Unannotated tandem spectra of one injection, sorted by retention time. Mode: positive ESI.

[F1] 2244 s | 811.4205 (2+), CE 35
mz <- c(666.4842, 679.7742, 680.4763, 722.8110, 736.8957, 737.9053, 788.5132, 793.3737, 1065.4888, 1066.5020, 1164.5073, 1165.4849, 1166.3877, 1222.5581)
rel_int <- c(12, 8, 39, 10, 100, 4, 19, 4, 4, 7, 6, 15, 4, 7)

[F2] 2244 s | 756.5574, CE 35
mz <- c(461.0436, 461.8713, 478.2082, 496.2682, 500.4052, 513.3408, 593.7902, 594.3975, 601.5895, 615.3005, 639.7108, 683.3307, 720.7652, 738.2206)
rel_int <- c(6, 17, 20, 53, 100, 11, 12, 7, 7, 50, 5, 5, 13, 27)

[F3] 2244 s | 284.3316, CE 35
mz <- c(85.1077, 86.0274, 147.0213, 169.0939, 172.0449, 191.1999, 195.1124, 217.0023, 225.9167, 239.1819, 241.9970, 245.9575, 248.2395, 266.0670)
rel_int <- c(77, 80, 35, 18, 22, 15, 18, 19, 16, 99, 58, 100, 37, 16)

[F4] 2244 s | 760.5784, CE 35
mz <- c(315.3640, 503.2923, 504.3399, 536.2298, 575.3989, 616.2286, 619.7883, 626.3902, 659.2975, 660.2166, 710.6077, 728.3328, 742.4055, 743.2839)
rel_int <- c(7, 28, 36, 7, 100, 6, 11, 8, 4, 6, 9, 31, 13, 13)

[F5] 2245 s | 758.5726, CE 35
mz <- c(478.3298, 479.2224, 496.4221, 498.3448, 502.4993, 514.9601, 575.7223, 585.5061, 607.7250, 658.2399, 739.1096, 740.4108)
rel_int <- c(35, 3, 69, 21, 100, 6, 22, 10, 15, 17, 15, 26)

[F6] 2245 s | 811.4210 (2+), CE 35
mz <- c(666.3802, 679.8011, 680.5325, 722.8041, 723.5347, 736.7636, 737.4728, 788.5635, 794.2198, 1066.4554, 1164.6965, 1165.4965, 1166.4952, 1222.5339)
rel_int <- c(17, 8, 61, 12, 9, 100, 34, 25, 10, 10, 10, 16, 8, 7)

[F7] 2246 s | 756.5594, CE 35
mz <- c(311.3118, 321.2521, 478.0143, 495.8914, 500.3575, 573.8066, 594.4064, 615.2314, 627.0396, 631.7067, 655.2013, 712.5922, 734.8514, 738.3033)
rel_int <- c(14, 16, 32, 19, 100, 18, 12, 45, 19, 14, 47, 37, 19, 60)

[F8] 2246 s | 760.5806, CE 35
mz <- c(480.4117, 496.2717, 503.2567, 504.4113, 547.3981, 575.4601, 588.1772, 662.4120, 710.2104, 716.5096, 727.9655, 728.6440, 742.5395, 743.3880)
rel_int <- c(14, 9, 21, 22, 15, 100, 16, 24, 17, 6, 11, 20, 61, 10)

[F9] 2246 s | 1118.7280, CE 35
mz <- c(365.1042, 429.1038, 509.8977, 608.8942, 610.1744, 839.7190, 861.9553, 955.6599, 956.6472, 1007.5347, 1040.5923, 1100.4718)
rel_int <- c(41, 10, 100, 30, 83, 44, 55, 43, 13, 27, 12, 30)

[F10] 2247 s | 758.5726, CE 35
mz <- c(478.4056, 495.9874, 501.5364, 502.5732, 520.5735, 532.8295, 575.4489, 596.2509, 627.1086, 658.3621, 670.4955, 719.9080, 721.3563, 740.3502)
rel_int <- c(43, 71, 6, 100, 11, 20, 5, 10, 35, 6, 5, 22, 17, 23)

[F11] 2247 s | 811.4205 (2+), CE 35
mz <- c(666.5848, 680.2586, 680.9747, 722.9312, 728.2145, 736.7857, 737.4606, 788.5416, 793.6644, 1066.5396, 1164.5300, 1165.5398, 1166.5010, 1222.4932)
rel_int <- c(13, 52, 15, 17, 6, 100, 31, 22, 9, 8, 7, 20, 6, 10)

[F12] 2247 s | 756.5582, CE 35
mz <- c(461.2235, 478.2081, 481.4009, 496.4207, 499.6985, 500.4469, 518.3140, 546.3233, 573.7064, 580.4232, 594.4081, 615.3871, 722.5103, 738.2693)
rel_int <- c(18, 33, 11, 96, 16, 100, 15, 15, 57, 21, 61, 30, 20, 70)

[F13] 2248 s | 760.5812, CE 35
mz <- c(479.4934, 496.3762, 498.4706, 502.9867, 504.2941, 522.3370, 575.3347, 598.1764, 606.7016, 660.3328, 662.3707, 710.4015, 728.4266, 742.4308)
rel_int <- c(13, 7, 10, 15, 20, 9, 100, 16, 12, 31, 16, 14, 8, 45)

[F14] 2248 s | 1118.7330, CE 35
mz <- c(449.2732, 538.8655, 609.4812, 610.7302, 632.4567, 672.1918, 908.3748, 956.5884, 1004.4167)
rel_int <- c(17, 60, 100, 12, 17, 18, 43, 24, 70)

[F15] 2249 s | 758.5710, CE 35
mz <- c(429.0731, 443.3312, 478.4124, 496.1851, 500.3282, 502.4547, 520.5433, 542.2868, 658.3596, 699.3195, 740.1849, 740.8404)
rel_int <- c(14, 6, 66, 39, 5, 100, 7, 6, 19, 5, 4, 21)

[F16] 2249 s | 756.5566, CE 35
mz <- c(359.1030, 430.3372, 450.0743, 454.9233, 493.8929, 500.4122, 569.8104, 603.4979, 606.6924, 692.8699, 738.5164)
rel_int <- c(22, 17, 9, 52, 16, 100, 13, 49, 34, 98, 73)

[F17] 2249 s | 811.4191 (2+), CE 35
mz <- c(666.3065, 680.2320, 680.9426, 722.9826, 728.0520, 736.9184, 737.9189, 788.4835, 793.6703, 1066.5187, 1164.4952, 1165.4698, 1166.5447, 1222.6638)
rel_int <- c(13, 38, 12, 15, 5, 100, 5, 17, 10, 5, 8, 16, 6, 6)

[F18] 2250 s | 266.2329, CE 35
mz <- c(166.0425, 167.0295, 174.0313, 202.0812, 238.0048, 249.2573, 257.7442)
rel_int <- c(14, 9, 9, 52, 100, 43, 3)

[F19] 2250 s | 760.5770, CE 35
mz <- c(379.4654, 417.3517, 446.2504, 479.3478, 521.6367, 533.1450, 534.4463, 575.4966, 577.5939, 598.1295, 599.5182, 619.8470, 659.5627, 725.9824)
rel_int <- c(5, 7, 5, 6, 5, 5, 8, 100, 5, 6, 7, 5, 11, 9)

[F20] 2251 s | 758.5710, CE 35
mz <- c(429.1913, 439.2651, 478.4618, 479.5477, 496.3234, 500.2681, 502.2460, 502.8649, 617.0317, 658.5140, 705.6409, 714.7118, 736.3757, 740.4489)
rel_int <- c(17, 22, 39, 23, 88, 9, 100, 22, 21, 25, 8, 18, 11, 9)

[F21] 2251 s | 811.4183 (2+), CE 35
mz <- c(666.2629, 680.2599, 680.9904, 722.9351, 736.9547, 738.0682, 788.3696, 789.0184, 793.3602, 794.1386, 1066.4194, 1164.5864, 1165.5205, 1222.5880)
rel_int <- c(10, 37, 12, 16, 100, 5, 13, 7, 6, 7, 7, 5, 13, 6)

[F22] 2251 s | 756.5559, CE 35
mz <- c(443.2676, 474.1812, 476.2741, 478.5153, 494.2212, 495.8253, 496.4562, 500.4579, 573.5958, 590.9307, 594.4125, 615.3119, 695.5372, 738.3668)
rel_int <- c(13, 10, 36, 25, 9, 13, 51, 100, 10, 18, 14, 11, 9, 45)

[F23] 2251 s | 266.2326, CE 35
mz <- c(166.0566, 174.0043, 202.0071, 223.0424, 237.9828, 249.0738, 257.1453)
rel_int <- c(9, 8, 47, 3, 100, 69, 3)

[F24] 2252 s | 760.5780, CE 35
mz <- c(246.2805, 305.2213, 479.2905, 480.4344, 497.3755, 498.5195, 503.4028, 547.1978, 549.1802, 575.5062, 606.3176, 619.2995, 736.0627, 742.4385)
rel_int <- c(8, 10, 9, 20, 10, 11, 30, 11, 8, 100, 9, 11, 7, 8)

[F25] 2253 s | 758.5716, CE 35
mz <- c(422.2789, 478.3151, 479.3459, 496.3540, 497.4330, 500.4429, 502.4406, 544.1179, 609.2195, 658.4620, 675.4194, 740.3616)
rel_int <- c(21, 82, 6, 100, 10, 4, 99, 8, 19, 15, 5, 25)

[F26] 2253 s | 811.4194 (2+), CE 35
mz <- c(666.2575, 680.3004, 681.0532, 722.8423, 736.9359, 737.9724, 788.2930, 789.0923, 793.6492, 1066.4506, 1164.5118, 1165.5659, 1166.5521, 1222.5282)
rel_int <- c(11, 43, 9, 9, 100, 4, 9, 7, 8, 6, 7, 15, 4, 7)

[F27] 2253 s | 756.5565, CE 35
mz <- c(478.6704, 496.4040, 500.3728, 518.5804, 585.4532, 594.5565, 595.8232, 597.0497, 621.1622, 630.0124, 692.7047, 695.5526, 713.3088, 738.4866)
rel_int <- c(10, 38, 100, 10, 10, 15, 8, 6, 6, 9, 11, 7, 6, 16)

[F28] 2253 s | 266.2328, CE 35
mz <- c(166.0702, 167.0757, 174.0880, 201.9995, 238.0319, 248.2379, 249.0548, 257.8468)
rel_int <- c(12, 5, 7, 58, 100, 6, 43, 5)

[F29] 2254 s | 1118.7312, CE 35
mz <- c(519.3763, 521.5024, 593.1004, 609.3276, 610.3970, 630.4231, 644.0553, 809.1605, 881.2842, 920.8702, 938.5748, 955.5558, 956.5076, 1100.3619)
rel_int <- c(10, 24, 9, 40, 100, 11, 14, 7, 9, 7, 9, 17, 43, 4)

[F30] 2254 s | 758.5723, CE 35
mz <- c(460.9600, 478.3464, 481.0566, 496.3519, 502.2975, 574.7824, 596.4540, 601.9782, 660.6622, 740.3467)
rel_int <- c(17, 68, 11, 78, 100, 4, 63, 6, 6, 56)

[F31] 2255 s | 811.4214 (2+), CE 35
mz <- c(666.5450, 679.7782, 680.4841, 722.9753, 736.9382, 737.8995, 788.3237, 788.9500, 793.6511, 1066.4240, 1164.6772, 1165.5746, 1166.6429, 1222.6050)
rel_int <- c(10, 8, 42, 15, 100, 5, 11, 7, 10, 6, 7, 13, 5, 8)

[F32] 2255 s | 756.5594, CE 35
mz <- c(317.1896, 478.2381, 496.3017, 500.4207, 553.3192, 594.0239, 594.8306, 684.4578, 695.4777, 706.2521, 709.1099, 734.7671, 737.9464, 738.5907)
rel_int <- c(15, 25, 100, 42, 18, 14, 15, 14, 15, 15, 24, 14, 19, 14)

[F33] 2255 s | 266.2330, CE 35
mz <- c(166.0336, 167.0182, 174.0177, 201.9968, 223.0764, 237.9842, 239.0426, 248.0465, 249.1765, 257.1071)
rel_int <- c(12, 10, 7, 62, 4, 100, 5, 5, 40, 4)

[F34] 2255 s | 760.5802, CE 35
mz <- c(253.2162, 313.7246, 432.9996, 497.3587, 498.3676, 533.2383, 547.3459, 575.4017, 600.5095, 619.3416, 660.4254, 662.5641, 724.5790, 742.4308)
rel_int <- c(9, 7, 8, 9, 10, 7, 14, 100, 18, 7, 11, 13, 11, 64)

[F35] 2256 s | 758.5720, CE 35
mz <- c(477.5362, 478.5190, 496.2921, 497.5108, 502.2010, 660.4655, 737.3307, 740.3484)
rel_int <- c(3, 100, 53, 5, 76, 5, 20, 5)

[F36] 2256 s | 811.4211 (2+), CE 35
mz <- c(666.2355, 680.3745, 722.9749, 728.2390, 736.7784, 737.4724, 788.5226, 793.3082, 794.0293, 1066.4109, 1164.4867, 1165.4697, 1166.5111, 1222.4910)
rel_int <- c(15, 63, 14, 8, 100, 36, 24, 6, 9, 10, 9, 22, 6, 8)

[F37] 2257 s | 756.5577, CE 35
mz <- c(317.2984, 348.3112, 429.1016, 438.2429, 478.4506, 494.4193, 496.3342, 500.3838, 549.0972, 594.5899, 615.7516, 710.1469, 738.1159, 738.7932)
rel_int <- c(15, 21, 12, 39, 100, 38, 54, 40, 13, 54, 18, 37, 79, 79)

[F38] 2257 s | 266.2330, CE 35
mz <- c(166.0699, 167.0753, 174.0863, 194.9722, 202.0214, 237.9906, 249.2244, 257.8359)
rel_int <- c(14, 8, 5, 3, 57, 100, 66, 4)

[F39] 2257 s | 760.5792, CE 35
mz <- c(455.4858, 478.7162, 480.4478, 503.0247, 509.6086, 521.6276, 546.9401, 575.5002, 589.1671, 598.4410, 686.3573, 706.2049, 726.1364, 742.2167)
rel_int <- c(10, 4, 16, 7, 5, 7, 9, 100, 6, 5, 5, 4, 11, 26)

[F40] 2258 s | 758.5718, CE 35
mz <- c(478.3112, 480.3629, 496.3666, 502.3583, 520.2971, 543.2359, 575.3573, 641.0966, 691.2047, 712.2593, 727.2621, 736.4433, 740.2714)
rel_int <- c(9, 32, 100, 76, 7, 13, 43, 8, 19, 5, 6, 18, 17)

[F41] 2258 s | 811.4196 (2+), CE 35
mz <- c(666.4915, 680.1995, 680.9332, 722.7947, 728.1270, 736.9144, 788.3196, 789.0807, 793.6271, 1066.4801, 1164.5603, 1165.5193, 1166.5371, 1222.5120)
rel_int <- c(12, 36, 14, 11, 4, 100, 13, 4, 7, 8, 8, 14, 4, 6)

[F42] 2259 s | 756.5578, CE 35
mz <- c(312.0777, 420.2698, 476.0539, 478.4531, 496.4619, 500.5118, 517.8204, 559.6061, 609.6135, 615.4596, 626.6115, 710.5129, 728.7698, 738.0594)
rel_int <- c(12, 17, 10, 17, 57, 100, 10, 30, 26, 98, 11, 48, 36, 18)

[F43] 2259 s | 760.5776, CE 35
mz <- c(496.3348, 502.7628, 503.4891, 504.5178, 545.6536, 553.9583, 575.5178, 581.7618, 619.4655, 620.5632, 662.2568, 726.4818, 742.5346, 744.7119)
rel_int <- c(25, 9, 9, 11, 6, 8, 100, 6, 6, 7, 7, 20, 8, 7)

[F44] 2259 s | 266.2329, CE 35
mz <- c(138.0706, 166.0248, 167.0908, 174.0866, 195.0271, 202.0677, 238.0511, 249.1102, 251.0073)
rel_int <- c(3, 11, 5, 11, 4, 64, 100, 27, 3)

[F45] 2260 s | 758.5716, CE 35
mz <- c(463.0233, 478.3395, 490.0413, 495.9067, 496.6615, 502.2972, 516.9956, 520.5750, 563.2012, 575.5411, 595.2842, 658.3568, 728.8148, 740.2001)
rel_int <- c(8, 100, 10, 20, 15, 81, 8, 20, 33, 37, 23, 21, 18, 30)

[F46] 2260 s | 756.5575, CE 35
mz <- c(478.4278, 496.1970, 500.3215, 502.3603, 509.5057, 517.7355, 573.5469, 576.2416, 591.2449, 594.4120, 670.1284, 674.3527, 697.4886, 738.5279)
rel_int <- c(40, 100, 78, 23, 12, 10, 22, 22, 18, 15, 14, 27, 19, 43)

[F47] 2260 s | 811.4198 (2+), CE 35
mz <- c(666.2202, 680.2186, 681.0081, 723.2524, 736.7560, 737.4998, 788.4949, 793.6299, 802.0526, 1066.4406, 1164.5619, 1165.4849, 1166.5280, 1222.4771)
rel_int <- c(16, 47, 15, 12, 100, 31, 25, 9, 5, 7, 7, 19, 5, 9)

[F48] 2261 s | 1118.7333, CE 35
mz <- c(599.1171, 609.5240, 610.4525, 624.5021, 649.8886, 809.5023, 938.7361, 955.2229, 956.4958, 1015.2336, 1042.9419, 1070.8359, 1091.8428, 1100.3568)
rel_int <- c(4, 17, 10, 10, 10, 11, 5, 6, 100, 19, 7, 38, 6, 41)

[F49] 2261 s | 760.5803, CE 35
mz <- c(263.2275, 479.2148, 497.3715, 498.2132, 502.3458, 503.3483, 547.1200, 575.4576, 577.4584, 597.2635, 619.4732, 662.4653, 726.3210, 742.2948)
rel_int <- c(9, 7, 13, 4, 6, 5, 21, 100, 11, 10, 10, 10, 5, 53)

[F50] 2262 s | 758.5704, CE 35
mz <- c(258.3106, 447.4782, 478.3492, 479.7220, 496.2855, 502.4551, 556.7003, 561.2122, 575.4765, 646.6281, 740.5139)
rel_int <- c(17, 8, 100, 17, 87, 77, 33, 15, 20, 20, 19)

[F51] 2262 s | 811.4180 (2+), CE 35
mz <- c(666.3806, 680.2859, 681.0041, 722.8298, 728.2089, 736.8085, 737.5394, 788.5195, 793.6339, 1066.4443, 1164.4839, 1165.5514, 1166.5725, 1222.5938)
rel_int <- c(17, 45, 13, 12, 5, 100, 25, 18, 13, 7, 8, 19, 7, 6)

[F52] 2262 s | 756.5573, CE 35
mz <- c(429.3846, 478.2862, 496.2545, 500.4545, 516.3016, 563.4464, 573.4909, 594.7805, 615.0189, 670.4235, 680.7338, 685.2112, 690.2416, 738.3834)
rel_int <- c(16, 56, 84, 100, 5, 4, 12, 4, 32, 21, 31, 45, 5, 12)

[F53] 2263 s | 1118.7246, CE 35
mz <- c(649.4324, 682.0291, 795.5329, 809.2108, 817.3489, 827.0916, 827.8135, 875.5134, 956.4346, 968.0049, 983.2035, 1060.7509, 1074.2708, 1100.5892)
rel_int <- c(42, 36, 100, 50, 50, 35, 59, 76, 50, 56, 40, 51, 43, 33)

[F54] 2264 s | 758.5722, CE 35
mz <- c(403.7599, 415.0493, 478.2492, 496.4597, 502.4909, 520.4158, 541.2584, 575.5342, 655.4969, 657.8289, 658.4612, 723.7178, 740.3810)
rel_int <- c(12, 10, 59, 60, 100, 8, 5, 5, 14, 15, 17, 5, 11)

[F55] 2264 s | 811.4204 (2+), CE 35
mz <- c(666.1874, 680.2188, 680.9360, 722.9592, 736.7795, 737.4598, 788.3215, 789.0255, 793.6202, 1066.5498, 1164.5078, 1165.5656, 1166.5258, 1222.5441)
rel_int <- c(12, 44, 23, 12, 100, 32, 14, 10, 9, 7, 8, 15, 6, 7)

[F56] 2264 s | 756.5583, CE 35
mz <- c(261.9210, 438.2876, 441.2667, 448.1338, 478.7462, 496.4509, 500.2492, 504.3388, 573.5186, 594.5074, 615.3926, 712.7497, 720.1885, 738.5885)
rel_int <- c(10, 12, 13, 10, 38, 68, 100, 6, 8, 9, 25, 12, 25, 10)

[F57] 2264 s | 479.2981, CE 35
mz <- c(264.2731, 307.2804, 337.2308, 338.3031, 418.2461, 461.2274)
rel_int <- c(5, 3, 11, 82, 4, 100)

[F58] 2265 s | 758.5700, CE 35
mz <- c(478.2300, 479.3688, 483.3058, 496.3346, 502.2148, 520.3253, 574.4092, 575.5859, 596.5618, 597.9652, 617.4722, 658.4911, 740.2756)
rel_int <- c(87, 5, 15, 100, 77, 6, 8, 53, 8, 15, 11, 5, 12)

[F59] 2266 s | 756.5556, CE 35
mz <- c(308.9498, 317.2929, 441.1716, 478.3777, 496.3823, 500.3904, 518.2795, 573.4478, 575.2392, 615.4490, 617.2701, 642.5569, 723.2335, 738.1247)
rel_int <- c(15, 17, 22, 93, 100, 69, 17, 32, 18, 58, 26, 39, 18, 48)

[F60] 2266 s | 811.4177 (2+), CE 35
mz <- c(666.1923, 680.1861, 680.8530, 722.7620, 723.4028, 728.1519, 736.7841, 737.4743, 788.3109, 793.6565, 1066.4724, 1164.5980, 1165.5591, 1222.5311)
rel_int <- c(15, 47, 18, 11, 8, 7, 100, 31, 18, 13, 9, 11, 16, 10)

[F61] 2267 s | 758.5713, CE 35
mz <- c(281.0690, 478.5351, 496.3727, 497.4616, 502.3623, 519.2227, 573.4315, 575.5664, 740.3344)
rel_int <- c(16, 52, 31, 50, 100, 17, 11, 21, 17)

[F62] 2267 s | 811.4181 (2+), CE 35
mz <- c(666.4875, 680.3698, 722.9342, 728.0859, 736.8022, 737.4531, 788.3785, 789.1452, 793.7463, 802.1805, 1066.4630, 1164.5465, 1165.5741, 1166.5823)
rel_int <- c(17, 58, 18, 10, 100, 30, 20, 7, 17, 7, 7, 8, 17, 6)

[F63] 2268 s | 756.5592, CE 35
mz <- c(433.2761, 434.4077, 478.5349, 496.3861, 499.3682, 500.3336, 573.5629, 594.5422, 597.4886, 614.3805, 615.5282, 644.3077, 658.5164, 738.1909)
rel_int <- c(15, 4, 13, 79, 19, 100, 12, 32, 14, 13, 15, 13, 6, 39)

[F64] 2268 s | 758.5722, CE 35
mz <- c(281.2316, 414.0330, 478.1767, 496.4279, 502.1392, 502.7419, 520.4872, 575.6212, 596.6099, 617.6102, 705.3174)
rel_int <- c(7, 6, 52, 100, 84, 3, 15, 9, 27, 5, 12)

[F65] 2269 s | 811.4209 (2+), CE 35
mz <- c(666.1725, 680.1952, 681.0408, 722.8211, 736.7900, 737.4462, 788.3520, 789.0312, 793.7048, 1066.4932, 1164.4719, 1165.5039, 1166.4919, 1222.5583)
rel_int <- c(11, 50, 17, 10, 100, 32, 15, 10, 12, 8, 8, 20, 9, 7)

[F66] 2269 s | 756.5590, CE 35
mz <- c(441.2308, 450.4601, 478.2347, 496.4600, 500.4355, 501.1999, 573.2911, 615.3315, 628.5502, 644.5673, 682.0353, 697.2097, 707.2517, 713.2837)
rel_int <- c(11, 9, 26, 66, 100, 11, 10, 12, 14, 7, 29, 31, 14, 17)

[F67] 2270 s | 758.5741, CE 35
mz <- c(269.1887, 347.2983, 432.5269, 478.3116, 496.3773, 497.3547, 498.8939, 502.4297, 520.7278, 575.4028, 599.4085, 658.5174, 722.6727, 740.2526)
rel_int <- c(8, 30, 8, 100, 74, 14, 17, 84, 5, 41, 21, 9, 15, 11)

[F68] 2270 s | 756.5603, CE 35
mz <- c(478.2681, 496.5004, 500.4417, 518.7134, 520.1901, 540.3146, 544.1792, 594.2286, 597.4554, 615.4094, 658.8201, 725.2670, 737.8313, 738.6139)
rel_int <- c(39, 82, 100, 19, 17, 29, 20, 17, 9, 13, 22, 85, 11, 36)

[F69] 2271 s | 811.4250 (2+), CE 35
mz <- c(666.4296, 680.4323, 722.9780, 736.4564, 737.1071, 788.5211, 793.2870, 793.9175, 1065.4197, 1066.3890, 1164.5031, 1165.5029, 1166.5299, 1222.5742)
rel_int <- c(14, 57, 17, 18, 100, 20, 4, 9, 5, 7, 6, 16, 7, 6)

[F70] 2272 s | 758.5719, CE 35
mz <- c(416.2890, 478.2985, 496.4149, 502.3619, 520.2553, 526.1046, 575.5337, 616.5272, 658.2249, 660.2826, 699.5525, 740.3272)
rel_int <- c(4, 87, 65, 100, 35, 4, 44, 6, 12, 9, 46, 56)

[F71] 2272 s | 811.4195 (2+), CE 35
mz <- c(666.2217, 680.2430, 681.0308, 722.7064, 736.3248, 737.0170, 788.2280, 789.0293, 794.0411, 1066.4604, 1164.3997, 1165.4705, 1166.5459, 1222.5706)
rel_int <- c(14, 40, 13, 11, 17, 100, 16, 6, 5, 6, 7, 17, 7, 6)

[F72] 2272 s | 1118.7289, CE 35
mz <- c(609.5182, 610.3767, 628.1065, 664.4845, 702.2603, 876.3789, 956.2972, 1100.1129, 1101.4813)
rel_int <- c(42, 24, 4, 18, 5, 36, 100, 21, 42)

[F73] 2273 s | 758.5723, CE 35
mz <- c(478.2976, 479.2634, 496.4354, 497.5313, 502.2744, 502.8957, 520.1421, 559.7868, 573.3705, 575.2609, 636.7906, 658.4389, 702.4809)
rel_int <- c(21, 11, 49, 8, 100, 6, 4, 13, 5, 16, 3, 36, 11)

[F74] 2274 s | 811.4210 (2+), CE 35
mz <- c(666.2234, 680.3439, 723.1739, 727.9024, 736.7590, 737.4819, 788.5303, 793.6582, 1065.3904, 1066.4717, 1164.4636, 1165.5398, 1166.5955, 1222.5275)
rel_int <- c(16, 63, 16, 6, 100, 29, 22, 11, 5, 7, 7, 21, 6, 7)

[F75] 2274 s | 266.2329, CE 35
mz <- c(166.0908, 167.0800, 174.0946, 202.0983, 222.9346, 238.0813, 249.1940)
rel_int <- c(9, 5, 7, 55, 3, 100, 52)

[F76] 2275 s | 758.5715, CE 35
mz <- c(419.2520, 478.4294, 496.2675, 500.2933, 502.4448, 520.4195, 575.3461, 596.4006, 658.6901, 660.2330, 714.2949, 736.3256, 739.5422, 740.6118)
rel_int <- c(4, 47, 60, 5, 100, 9, 34, 5, 30, 10, 4, 6, 9, 29)

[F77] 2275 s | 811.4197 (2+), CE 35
mz <- c(666.2508, 680.2603, 681.0583, 722.9669, 736.4117, 737.0450, 788.4714, 793.3113, 794.0849, 1066.4978, 1164.5083, 1165.5256, 1166.5568, 1222.5540)
rel_int <- c(11, 41, 12, 15, 12, 100, 18, 4, 6, 6, 8, 15, 5, 6)

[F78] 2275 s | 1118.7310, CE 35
mz <- c(385.0552, 610.1483, 666.2622, 682.3353, 788.5044, 794.7216, 795.5183, 918.7440, 938.6067, 953.2950, 955.1946, 956.4304, 1027.1974, 1100.5573)
rel_int <- c(23, 100, 9, 20, 12, 10, 9, 11, 17, 28, 8, 28, 25, 21)

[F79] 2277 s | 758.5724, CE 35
mz <- c(341.0937, 402.0565, 478.1316, 496.0858, 496.8427, 502.4467, 519.8958, 575.4988, 611.9359, 658.4197, 740.3620)
rel_int <- c(13, 4, 34, 41, 46, 100, 25, 61, 9, 14, 13)

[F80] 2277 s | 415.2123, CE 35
mz <- c(119.0885, 127.0863, 133.1288, 144.9726, 151.1598, 247.0925, 259.1076, 277.1619, 279.1826, 295.1609, 396.3880, 397.2642, 404.1443, 406.8764)
rel_int <- c(100, 8, 26, 4, 4, 11, 5, 20, 10, 28, 8, 7, 4, 4)

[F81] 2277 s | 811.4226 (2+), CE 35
mz <- c(666.2424, 680.2225, 680.9957, 722.8217, 736.7697, 737.5574, 788.5808, 793.3211, 794.1316, 1066.4285, 1164.5552, 1165.5161, 1166.5109, 1222.5430)
rel_int <- c(15, 56, 20, 15, 100, 30, 24, 7, 9, 9, 9, 20, 7, 9)

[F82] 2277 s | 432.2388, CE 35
mz <- c(135.1531, 138.0775, 158.8595, 160.1005, 165.2018, 167.0579, 293.1454, 314.1902, 351.3573, 357.3060, 387.2590, 397.3767, 415.3059, 424.3857)
rel_int <- c(49, 41, 15, 17, 32, 20, 31, 19, 38, 18, 22, 80, 100, 23)

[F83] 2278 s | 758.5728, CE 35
mz <- c(319.3898, 478.1651, 496.5499, 502.5405, 575.5498, 658.5866, 681.2779, 736.8259)
rel_int <- c(13, 7, 100, 40, 34, 24, 4, 15)

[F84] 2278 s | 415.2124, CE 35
mz <- c(117.1208, 127.0800, 133.1623, 145.1399, 151.1541, 171.2131, 217.1387, 247.0745, 259.0685, 276.9954, 279.0725, 295.1044, 396.3803, 397.1915)
rel_int <- c(11, 27, 55, 7, 10, 8, 11, 24, 16, 53, 30, 100, 24, 18)

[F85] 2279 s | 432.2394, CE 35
mz <- c(205.1770, 208.2065, 241.1678, 255.1430, 261.2050, 270.1973, 293.1952, 296.1185, 323.1042, 337.0815, 386.4126, 414.4454, 415.3208)
rel_int <- c(25, 12, 5, 19, 42, 18, 15, 67, 8, 11, 25, 100, 49)

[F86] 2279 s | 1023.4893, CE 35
mz <- c(549.0422, 567.3989, 676.7946, 690.2117, 699.1920, 712.1180, 713.4326, 715.4172, 746.1616, 797.8322, 809.5018, 890.9270, 937.5715, 978.0469)
rel_int <- c(17, 28, 34, 32, 32, 30, 100, 31, 65, 58, 28, 69, 91, 36)

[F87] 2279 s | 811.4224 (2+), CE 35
mz <- c(666.2127, 680.4158, 722.8099, 723.4374, 728.1227, 736.9457, 737.9235, 788.3005, 788.9909, 793.7406, 1066.5530, 1164.4805, 1165.5020, 1222.5251)
rel_int <- c(8, 50, 11, 4, 7, 100, 8, 9, 7, 8, 7, 7, 13, 7)

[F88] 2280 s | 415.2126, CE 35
mz <- c(117.1368, 119.0732, 127.0788, 133.1098, 151.0695, 247.0547, 259.1638, 276.9826, 279.2209, 295.1926, 396.2060, 397.2389)
rel_int <- c(3, 100, 7, 19, 4, 9, 4, 14, 9, 27, 6, 7)

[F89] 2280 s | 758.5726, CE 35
mz <- c(215.1122, 478.3362, 496.3000, 502.3063, 548.0253, 577.5108, 616.8455, 658.5557, 722.3535)
rel_int <- c(20, 26, 100, 63, 45, 10, 9, 30, 16)

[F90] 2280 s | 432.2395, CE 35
mz <- c(184.1871, 229.2495, 292.1274, 326.2893, 350.9423, 353.2237, 361.2921, 373.3325, 397.2692, 415.2336, 423.2868)
rel_int <- c(4, 7, 4, 4, 3, 3, 6, 6, 11, 100, 10)

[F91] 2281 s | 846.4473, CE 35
mz <- c(349.2316, 577.5916, 684.4706, 688.4245, 715.5375, 728.4804, 737.1310, 768.4918, 772.0197, 792.2418, 810.3287, 814.9263, 823.3819, 828.4594)
rel_int <- c(3, 5, 5, 37, 4, 37, 10, 6, 9, 16, 59, 4, 6, 100)

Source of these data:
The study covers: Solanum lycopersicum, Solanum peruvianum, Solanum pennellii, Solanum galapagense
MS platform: LTQ-FT (Thermo Fisher Scientific)
Run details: organism: Solanum pimpinellifolium; cultivar: LA1589; tissue: fruit
Study: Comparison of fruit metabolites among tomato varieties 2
